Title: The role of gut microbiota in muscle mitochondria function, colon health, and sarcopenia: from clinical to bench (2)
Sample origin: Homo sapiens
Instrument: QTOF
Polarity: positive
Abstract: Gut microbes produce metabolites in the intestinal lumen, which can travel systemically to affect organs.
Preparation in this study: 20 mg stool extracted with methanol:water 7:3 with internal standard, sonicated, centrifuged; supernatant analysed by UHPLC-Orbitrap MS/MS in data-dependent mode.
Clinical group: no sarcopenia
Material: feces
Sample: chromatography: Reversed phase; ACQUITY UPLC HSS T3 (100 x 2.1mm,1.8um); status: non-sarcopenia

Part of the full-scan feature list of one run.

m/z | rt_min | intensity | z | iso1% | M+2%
790.585 | 10.50 | 2.3e2 | - | - | -
459.346 | 10.51 | 4.3e2 | - | - | -
703.538 | 10.51 | 3.3e2 | - | - | -
207.159 | 10.51 | 2.4e2 | - | - | -
158.963 | 10.52 | 3.4e2 | - | - | -
336.325 | 10.53 | 3.4e2 | - | - | -
480.368 | 10.54 | 9.7e2 | - | - | -
381.299 | 10.54 | 6.0e2 | - | - | -
485.323 | 10.55 | 6.5e2 | - | - | -
533.381 | 10.55 | 4.9e2 | - | - | -
423.289 | 10.55 | 4.9e2 | - | - | -
357.279 | 10.55 | 4.0e2 | - | - | -
429.331 | 10.55 | 3.8e2 | - | - | -
463.282 | 10.55 | 3.7e2 | - | - | -
455.313 | 10.55 | 2.9e2 | - | - | -
457.294 | 10.56 | 1.2e3 | 1 | 35 | -
480.280 | 10.56 | 4.7e2 | - | - | -
405.345 | 10.57 | 5.6e2 | - | - | -
663.460 | 10.57 | 4.7e2 | - | - | -
505.349 | 10.57 | 3.7e2 | - | - | -
702.534 | 10.58 | 9.1e2 | - | - | -
659.512 | 10.58 | 5.9e2 | - | - | -
374.303 | 10.59 | 4.1e2 | - | - | -
616.410 | 10.59 | 3.9e2 | - | - | -
163.132 | 10.59 | 3.1e2 | - | - | -
367.282 | 10.60 | 5.3e2 | - | - | -
352.320 | 10.61 | 6.5e2 | - | - | -
418.286 | 10.61 | 5.8e2 | - | - | -
637.406 | 10.61 | 3.7e2 | - | - | -
297.242 | 10.61 | 2.6e2 | - | - | -
326.306 | 10.65 | 1.1e3 | - | - | -
617.417 | 10.65 | 4.9e2 | - | - | -
433.330 | 10.65 | 2.9e2 | - | - | -
531.386 | 10.66 | 1.2e3 | - | - | -
158.963 | 10.66 | 3.6e2 | - | - | -
600.417 | 10.66 | 2.5e2 | - | - | -
597.306 | 10.67 | 1.2e3 | 1 | 31 | -
575.412 | 10.67 | 9.6e2 | 1 | 35 | -
600.466 | 10.67 | 3.2e2 | - | - | -
528.436 | 10.67 | 2.9e2 | - | - | -
442.307 | 10.68 | 9.8e2 | - | - | -
441.299 | 10.69 | 1.3e3 | - | - | -
488.363 | 10.69 | 5.0e2 | - | - | -
327.201 | 10.69 | 2.9e2 | - | - | -
816.596 | 10.70 | 8.1e2 | 1 | 55 | -
283.175 | 10.70 | 4.2e2 | - | - | -
821.551 | 10.70 | 3.4e2 | - | - | -
595.291 | 10.71 | 1.1e3 | - | - | -
602.432 | 10.71 | 7.0e2 | 1 | 55 | -
151.096 | 10.71 | 4.9e2 | - | - | -
195.123 | 10.71 | 4.8e2 | - | - | -
239.149 | 10.71 | 4.7e2 | - | - | -
532.389 | 10.71 | 4.2e2 | - | - | -
94.041 | 10.71 | 4.1e2 | - | - | -
377.326 | 10.74 | 6.3e2 | - | - | -
660.292 | 10.74 | 3.3e2 | - | - | -
163.133 | 10.74 | 3.1e2 | - | - | -
355.282 | 10.75 | 6.1e2 | - | - | -
444.338 | 10.76 | 8.0e2 | - | - | -
89.060 | 10.76 | 4.9e2 | - | - | -
461.361 | 10.76 | 5.7e2 | - | - | -
423.289 | 10.76 | 5.6e2 | - | - | -
425.340 | 10.76 | 3.5e2 | - | - | -
485.323 | 10.76 | 2.9e2 | - | - | -
317.246 | 10.77 | 6.3e2 | - | - | -
560.368 | 10.77 | 5.9e2 | - | - | -
350.326 | 10.78 | 8.4e2 | - | - | -
335.258 | 10.78 | 8.1e2 | - | - | -
459.346 | 10.78 | 3.2e2 | - | - | -
617.417 | 10.78 | 2.6e2 | - | - | -
454.388 | 10.80 | 3.4e2 | - | - | -
533.381 | 10.80 | 3.0e2 | - | - | -
559.395 | 10.80 | 2.7e2 | - | - | -
682.337 | 10.81 | 4.7e2 | - | - | -
409.378 | 10.81 | 3.1e2 | - | - | -
550.256 | 10.84 | 8.9e2 | - | - | -
679.417 | 10.84 | 6.9e2 | - | - | -
674.462 | 10.85 | 1.3e3 | 1 | 48 | -
455.278 | 10.85 | 5.5e2 | - | - | -
616.456 | 10.86 | 6.9e2 | - | - | -
638.438 | 10.86 | 6.0e2 | - | - | -
397.379 | 10.87 | 4.6e2 | - | - | -
435.289 | 10.88 | 1.2e3 | 1 | 24 | -
362.341 | 10.88 | 4.9e2 | - | - | -
181.123 | 10.89 | 6.1e2 | - | - | -
615.403 | 10.89 | 5.6e2 | - | - | -
463.281 | 10.89 | 5.3e2 | - | - | -
617.416 | 10.89 | 4.4e2 | - | - | -
195.122 | 10.89 | 3.5e2 | - | - | -
89.060 | 10.90 | 2.7e2 | - | - | -
409.377 | 10.90 | 3.4e2 | - | - | -
616.410 | 10.91 | 3.7e2 | - | - | -
426.311 | 10.91 | 3.2e2 | - | - | -
425.304 | 10.92 | 3.2e2 | - | - | -
548.299 | 10.93 | 6.9e2 | - | - | -
355.281 | 10.93 | 3.0e2 | - | - | -
533.381 | 10.94 | 4.1e2 | - | - | -
94.041 | 10.94 | 3.8e2 | - | - | -
790.245 | 10.95 | 5.9e2 | 1 | 62 | 47
279.232 | 10.95 | 4.7e2 | - | - | -
